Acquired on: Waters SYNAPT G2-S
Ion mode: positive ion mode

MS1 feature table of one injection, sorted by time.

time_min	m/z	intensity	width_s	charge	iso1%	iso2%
17.43	125.0712	1.4e3	255	-	-	-
17.43	283.1742	1.1e3	209	-	-	-
17.43	223.2172	8.8e2	41	-	-	-
17.43	221.1385	6.1e2	81	-	-	-
17.43	789.6218	6.0e2	64	-	-	-
17.43	768.7043	5.8e2	34	-	-	-
17.43	825.7637	5.8e2	69	-	-	-
17.43	848.7556	5.6e2	54	-	-	-
17.43	437.3136	5.5e2	86	-	-	-
17.43	764.5445	5.5e2	37	-	-	-
17.43	225.1602	5.5e2	78	-	-	-
17.43	357.0136	5.1e2	49	-	-	-
17.43	806.7108	4.1e2	37	-	-	-
17.43	226.2150	3.8e2	29	-	-	-
17.51	786.5865	1.1e3	22	-	-	-
17.51	792.6650	8.0e2	106	-	-	-
17.51	506.1021	5.7e2	49	-	-	-
17.51	284.0476	5.5e2	57	-	-	-
17.51	787.6166	5.4e2	32	-	-	-
17.51	811.7536	4.9e2	32	-	-	-
17.51	790.5815	4.3e2	36	-	-	-
17.56	326.9653	1.5e3	135	-	-	-
17.56	564.3569	8.8e2	283	-	-	-
17.56	382.2540	7.6e2	66	-	-	-
17.56	816.6511	6.6e2	61	-	-	-
17.56	298.3460	6.5e2	103	-	-	-
17.56	376.3532	5.9e2	32	-	-	-
17.56	706.1303	5.8e2	49	-	-	-
17.56	252.1960	5.5e2	103	-	-	-
17.56	253.1913	5.4e2	42	-	-	-
17.56	223.0806	5.3e2	41	-	-	-
17.56	209.0299	4.2e2	32	-	-	-
17.56	772.6179	4.0e2	50	-	-	-
17.56	370.3856	3.7e2	44	-	-	-
17.56	105.0341	3.6e2	57	-	-	-
17.65	689.1968	1.7e3	127	1	42	-
17.65	845.7012	1.1e3	79	-	-	-
17.65	750.5261	9.8e2	45	-	-	-
17.65	309.1890	8.1e2	157	-	-	-
17.65	125.1074	7.7e2	86	-	-	-
17.65	764.2231	7.6e2	62	-	-	-
17.65	520.1357	7.6e2	135	-	-	-
17.65	665.4580	6.7e2	278	-	-	-
17.65	795.7205	6.5e2	41	-	-	-
17.65	584.4687	6.3e2	53	-	-	-
17.65	808.7411	6.2e2	54	-	-	-
17.65	162.0926	4.1e2	37	-	-	-
17.65	563.0735	3.5e2	32	-	-	-
17.70	327.2000	2.1e3	192	-	-	-
17.70	177.1124	1.2e3	246	-	-	-
17.70	520.3314	1.0e3	201	-	-	-
17.70	810.7421	7.8e2	42	-	-	-
17.70	476.3082	7.6e2	74	-	-	-
17.70	745.5447	5.7e2	62	-	-	-
17.70	236.2006	5.2e2	94	-	-	-
17.70	705.4969	4.9e2	45	-	-	-
17.70	391.3410	4.7e2	120	-	-	-
17.70	268.9965	4.4e2	53	-	-	-
17.70	248.0597	4.3e2	66	-	-	-
17.76	399.2517	1.1e3	29	-	-	-
17.76	752.2422	1.0e3	42	-	-	-
17.76	228.1015	7.3e2	246	-	-	-
17.76	182.1731	6.9e2	73	-	-	-
17.76	615.1784	6.7e2	180	-	-	-
17.76	358.0625	6.5e2	34	-	-	-
17.76	290.1752	6.2e2	172	-	-	-
17.76	842.6722	5.8e2	29	-	-	-
17.76	614.4841	5.5e2	93	-	-	-
17.76	429.2388	5.3e2	24	-	-	-
17.76	732.5394	5.2e2	148	-	-	-
17.76	815.6262	5.0e2	37	-	-	-
17.76	603.5233	4.4e2	34	-	-	-
17.84	710.2029	1.1e3	214	1	61	-
17.84	459.2823	7.3e2	37	-	-	-
17.84	158.1542	6.8e2	181	-	-	-
17.84	796.7230	5.8e2	37	-	-	-
17.84	264.1953	5.8e2	57	-	-	-
17.84	309.2229	5.7e2	25	-	-	-
17.84	202.1795	4.8e2	49	-	-	-
17.84	220.1685	4.6e2	45	-	-	-
17.84	118.0655	4.1e2	83	-	-	-
17.90	371.3261	9.3e2	283	-	-	-
17.90	427.3877	8.4e2	151	-	-	-
17.90	363.3089	7.6e2	204	-	-	-
17.90	153.0910	4.7e2	69	-	-	-
17.90	774.5890	4.6e2	29	-	-	-
17.98	538.1618	2.6e3	263	-	-	-
17.98	283.2624	1.1e3	197	-	-	-
17.98	794.7184	8.5e2	172	-	-	-
17.98	399.3579	6.6e2	118	-	-	-
17.98	468.3879	6.3e2	83	-	-	-
17.98	175.1327	5.8e2	225	-	-	-
17.98	846.6939	5.6e2	37	-	-	-
17.98	760.5764	5.6e2	41	-	-	-
17.98	570.4546	5.5e2	172	-	-	-
17.98	299.1610	5.3e2	164	-	-	-
17.98	208.1326	4.3e2	57	-	-	-
17.98	832.6843	4.1e2	25	-	-	-
17.98	793.6713	3.7e2	49	-	-	-
18.04	415.2521	1.2e3	177	-	-	-
